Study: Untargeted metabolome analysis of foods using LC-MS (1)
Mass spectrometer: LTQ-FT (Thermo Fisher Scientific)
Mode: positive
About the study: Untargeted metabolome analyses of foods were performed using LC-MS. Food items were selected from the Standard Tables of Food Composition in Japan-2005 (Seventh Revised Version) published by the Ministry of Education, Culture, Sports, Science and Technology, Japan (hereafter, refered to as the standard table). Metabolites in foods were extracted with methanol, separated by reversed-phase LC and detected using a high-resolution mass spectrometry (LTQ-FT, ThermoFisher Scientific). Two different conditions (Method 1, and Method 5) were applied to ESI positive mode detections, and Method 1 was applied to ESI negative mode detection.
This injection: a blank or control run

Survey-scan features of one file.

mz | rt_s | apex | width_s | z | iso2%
341.250 | 4353 | 6.4e3 | 41 | - | -
297.242 | 4353 | 3.7e3 | 17 | - | -
789.195 | 4355 | 6.0e3 | 21 | - | -
426.288 | 4355 | 5.7e3 | 156 | - | -
311.221 | 4355 | 5.0e3 | 21 | - | -
920.725 | 4355 | 3.2e3 | 17 | - | -
325.210 | 4355 | 3.0e3 | 33 | - | -
376.287 | 4357 | 3.8e3 | 42 | - | -
327.271 | 4358 | 5.2e3 | 12 | - | -
390.267 | 4358 | 3.6e3 | 33 | - | -
413.232 | 4360 | 3.6e3 | 7 | 1 | -
360.274 | 4360 | 3.0e3 | 36 | - | -
355.230 | 4362 | 4.9e3 | 24 | 1 | -
297.242 | 4362 | 4.0e3 | 14 | - | -
392.287 | 4364 | 4.4e3 | 38 | - | -
359.261 | 4367 | 3.9e3 | 12 | - | -
327.271 | 4367 | 3.5e3 | 7 | - | -
343.266 | 4369 | 6.8e3 | 7 | - | -
690.514 | 4369 | 5.1e3 | 8 | - | -
1104.828 | 4369 | 4.8e3 | 14 | - | -
394.589 | 4369 | 4.6e3 | 12 | - | -
552.416 | 4369 | 4.6e3 | 12 | - | -
502.209 | 4369 | 4.1e3 | 15 | - | -
369.224 | 4369 | 3.9e3 | 41 | - | -
394.598 | 4370 | 6.7e3 | 15 | - | -
502.214 | 4370 | 4.5e3 | 14 | - | -
311.221 | 4372 | 5.2e3 | 19 | - | -
449.378 | 4372 | 4.2e3 | 7 | - | -
368.292 | 4372 | 3.6e3 | 8 | - | -
359.260 | 4374 | 3.7e3 | 7 | - | -
395.222 | 4374 | 3.4e3 | 10 | - | -
341.250 | 4375 | 6.5e3 | 21 | - | -
391.280 | 4375 | 4.5e3 | 10 | - | -
327.271 | 4375 | 4.5e3 | 9 | - | -
346.258 | 4379 | 4.1e3 | 11 | - | -
253.065 | 4381 | 3.4e3 | 15 | - | -
255.541 | 4382 | 5.6e3 | 26 | - | -
253.070 | 4382 | 4.4e3 | 23 | - | -
250.671 | 4384 | 5.2e3 | 19 | - | -
846.144 | 4384 | 4.8e3 | 28 | - | -
253.104 | 4384 | 4.4e3 | 24 | - | -
252.494 | 4386 | 6.7e3 | 12 | - | -
253.098 | 4386 | 6.3e3 | 24 | - | -
253.067 | 4386 | 6.1e3 | 21 | - | -
505.133 | 4390 | 6.2e3 | 14 | - | -
253.101 | 4390 | 5.2e3 | 19 | - | -
253.069 | 4390 | 4.3e3 | 24 | - | -
250.675 | 4390 | 3.8e3 | 13 | - | -
253.099 | 4392 | 6.2e3 | 23 | - | -
254.093 | 4393 | 6.3e3 | 11 | - | -
605.088 | 4395 | 6.7e3 | 11 | - | -
776.186 | 4395 | 5.6e3 | 22 | - | -
858.132 | 4397 | 4.3e3 | 8 | - | -
253.077 | 4398 | 3.1e3 | 12 | - | -
632.026 | 4400 | 5.7e3 | 12 | - | -
527.146 | 4400 | 5.0e3 | 7 | - | -
355.229 | 4400 | 4.0e3 | 5 | - | -
399.253 | 4400 | 3.3e3 | 10 | - | -
295.226 | 4400 | 3.0e3 | 22 | - | -
378.284 | 4401 | 4.5e3 | 21 | - | -
311.221 | 4403 | 6.6e3 | 15 | - | -
690.516 | 4403 | 4.4e3 | 5 | - | -
440.267 | 4403 | 3.0e3 | 26 | - | -
408.277 | 4405 | 5.7e3 | 13 | - | -
249.206 | 4405 | 3.3e3 | 13 | - | -
359.261 | 4408 | 6.0e3 | 31 | - | -
297.242 | 4408 | 4.3e3 | 13 | - | -
357.245 | 4408 | 3.1e3 | 15 | - | -
424.962 | 4410 | 5.5e3 | 12 | - | -
394.610 | 4410 | 5.3e3 | 12 | - | -
360.274 | 4410 | 3.7e3 | 21 | - | -
266.232 | 4410 | 3.2e3 | 8 | - | -
1381.057 | 4411 | 5.1e3 | 33 | - | -
392.287 | 4411 | 4.2e3 | 10 | - | -
426.288 | 4411 | 4.1e3 | 10 | - | -
378.248 | 4411 | 3.9e3 | 15 | - | -
369.224 | 4411 | 3.5e3 | 17 | - | -
341.250 | 4413 | 5.8e3 | 23 | - | -
327.271 | 4413 | 5.2e3 | 19 | - | -
297.242 | 4417 | 4.9e3 | 11 | - | -
327.271 | 4419 | 6.2e3 | 19 | - | -
392.287 | 4419 | 3.4e3 | 7 | - | -
376.287 | 4420 | 3.4e3 | 24 | - | -
311.221 | 4424 | 5.6e3 | 29 | - | -
552.465 | 4424 | 5.4e3 | 14 | - | -
424.973 | 4424 | 4.5e3 | 24 | - | -
394.621 | 4424 | 4.0e3 | 18 | - | -
1381.107 | 4424 | 4.0e3 | 19 | - | -
198.185 | 4424 | 3.5e3 | 67 | - | -
460.388 | 4424 | 3.4e3 | 11 | - | -
613.861 | 4426 | 4.3e3 | 11 | - | -
249.206 | 4426 | 4.1e3 | 23 | - | -
392.287 | 4427 | 3.8e3 | 10 | - | -
297.242 | 4429 | 5.1e3 | 14 | - | -
359.261 | 4431 | 4.9e3 | 10 | - | -
413.232 | 4431 | 3.7e3 | 7 | - | -
613.810 | 4432 | 6.3e3 | 10 | - | -
789.177 | 4432 | 5.6e3 | 19 | - | -
552.432 | 4432 | 5.5e3 | 22 | - | -
424.946 | 4432 | 3.2e3 | 9 | - | -
355.230 | 4434 | 4.4e3 | 52 | - | -
341.250 | 4436 | 6.6e3 | 33 | - | -
360.274 | 4436 | 3.9e3 | 38 | - | -
1104.858 | 4438 | 3.6e3 | 14 | - | -
394.605 | 4438 | 3.4e3 | 10 | - | -
369.224 | 4438 | 3.4e3 | 16 | - | -
373.240 | 4439 | 5.2e3 | 50 | - | -
424.959 | 4439 | 4.6e3 | 14 | - | -
440.267 | 4439 | 3.5e3 | 21 | - | -
413.232 | 4441 | 3.7e3 | 19 | - | -
552.456 | 4443 | 4.7e3 | 21 | - | -
424.968 | 4443 | 4.1e3 | 22 | - | -
502.231 | 4443 | 3.0e3 | 27 | - | -
422.256 | 4443 | 2.9e3 | 15 | - | -
424.952 | 4445 | 4.5e3 | 21 | - | -
460.365 | 4445 | 3.1e3 | 19 | - | -
360.238 | 4445 | 2.9e3 | 9 | - | -
311.221 | 4446 | 6.2e3 | 14 | - | -
392.287 | 4446 | 3.8e3 | 24 | - | -
460.379 | 4446 | 3.3e3 | 24 | - | -
920.738 | 4446 | 3.0e3 | 10 | - | -
394.621 | 4450 | 3.9e3 | 25 | - | -
390.266 | 4450 | 3.2e3 | 52 | - | -
373.240 | 4453 | 5.6e3 | 12 | - | -
360.238 | 4453 | 3.8e3 | 24 | - | -
249.206 | 4455 | 4.3e3 | 38 | - | -
613.859 | 4456 | 6.4e3 | 19 | - | -
552.474 | 4456 | 4.2e3 | 14 | - | -
394.298 | 4456 | 3.3e3 | 45 | 3 | -
1381.102 | 4458 | 3.9e3 | 55 | - | -
789.228 | 4460 | 5.6e3 | 17 | - | -
373.240 | 4460 | 5.0e3 | 10 | - | -
552.467 | 4460 | 5.0e3 | 19 | - | -
392.287 | 4460 | 4.2e3 | 63 | - | -
325.210 | 4460 | 3.2e3 | 45 | - | -
365.272 | 4461 | 3.6e3 | 8 | - | -
408.277 | 4463 | 6.3e3 | 8 | - | -
327.271 | 4465 | 6.1e3 | 39 | - | -
297.242 | 4465 | 4.1e3 | 34 | - | -
422.256 | 4465 | 3.0e3 | 19 | - | -
394.616 | 4467 | 4.4e3 | 41 | - | -
249.206 | 4467 | 4.1e3 | 19 | - | -
424.972 | 4467 | 4.1e3 | 15 | - | -
357.245 | 4467 | 3.8e3 | 51 | - | -
502.237 | 4467 | 3.2e3 | 31 | - | -
690.547 | 4468 | 3.1e3 | 10 | - | -
351.214 | 4470 | 3.1e3 | 39 | - | -
552.483 | 4470 | 2.9e3 | 23 | - | -
424.965 | 4472 | 4.2e3 | 7 | - | -
613.834 | 4473 | 6.7e3 | 19 | - | -
360.274 | 4475 | 3.7e3 | 40 | - | -
355.230 | 4479 | 4.1e3 | 19 | - | -
413.233 | 4480 | 5.0e3 | 63 | 1 | -
440.267 | 4480 | 4.5e3 | 52 | 1 | -
327.271 | 4482 | 6.0e3 | 9 | - | -
394.298 | 4482 | 3.8e3 | 40 | - | -
505.164 | 4482 | 3.7e3 | 16 | - | -
351.214 | 4482 | 3.1e3 | 10 | - | -
394.622 | 4484 | 4.4e3 | 37 | - | -
424.978 | 4484 | 4.3e3 | 39 | - | -
502.242 | 4484 | 3.0e3 | 48 | - | -
362.253 | 4484 | 2.9e3 | 40 | - | -
422.293 | 4486 | 3.5e3 | 30 | - | -
198.185 | 4489 | 2.9e3 | 40 | - | -
613.858 | 4491 | 6.1e3 | 20 | - | -
552.473 | 4491 | 4.7e3 | 21 | - | -
351.214 | 4491 | 3.8e3 | 16 | - | -
920.776 | 4491 | 3.1e3 | 25 | - | -
311.221 | 4493 | 6.2e3 | 16 | - | -
789.206 | 4493 | 4.9e3 | 37 | - | -
360.238 | 4494 | 3.3e3 | 22 | - | -
311.221 | 4498 | 5.8e3 | 9 | - | -
297.242 | 4498 | 5.0e3 | 12 | - | -
505.164 | 4498 | 3.3e3 | 29 | - | -
613.869 | 4498 | 2.9e3 | 26 | - | -
458.277 | 4502 | 2.9e3 | 36 | - | -
266.232 | 4502 | 2.9e3 | 38 | - | -
789.241 | 4503 | 4.8e3 | 21 | - | -
460.390 | 4503 | 3.2e3 | 20 | - | -
424.970 | 4509 | 4.3e3 | 13 | - | -
311.221 | 4510 | 6.5e3 | 9 | - | -
355.230 | 4510 | 4.6e3 | 24 | - | -
1381.081 | 4510 | 3.7e3 | 5 | - | -
789.225 | 4512 | 5.8e3 | 44 | - | -
373.240 | 4514 | 5.9e3 | 27 | - | -
249.206 | 4514 | 4.7e3 | 59 | - | -
440.267 | 4514 | 4.1e3 | 48 | - | -
351.214 | 4514 | 3.3e3 | 13 | - | -
920.756 | 4514 | 3.0e3 | 43 | - | -
690.578 | 4516 | 6.6e3 | 11 | - | -
297.242 | 4516 | 4.8e3 | 9 | - | -
424.977 | 4516 | 3.4e3 | 11 | - | -
502.230 | 4520 | 3.0e3 | 11 | - | -
413.233 | 4522 | 4.4e3 | 14 | - | -
460.373 | 4522 | 3.0e3 | 25 | - | -
552.433 | 4523 | 4.2e3 | 5 | - | -
394.615 | 4525 | 4.0e3 | 16 | - | -
424.969 | 4525 | 3.7e3 | 22 | - | -
394.298 | 4527 | 4.0e3 | 34 | - | -
422.256 | 4527 | 3.2e3 | 45 | - | -
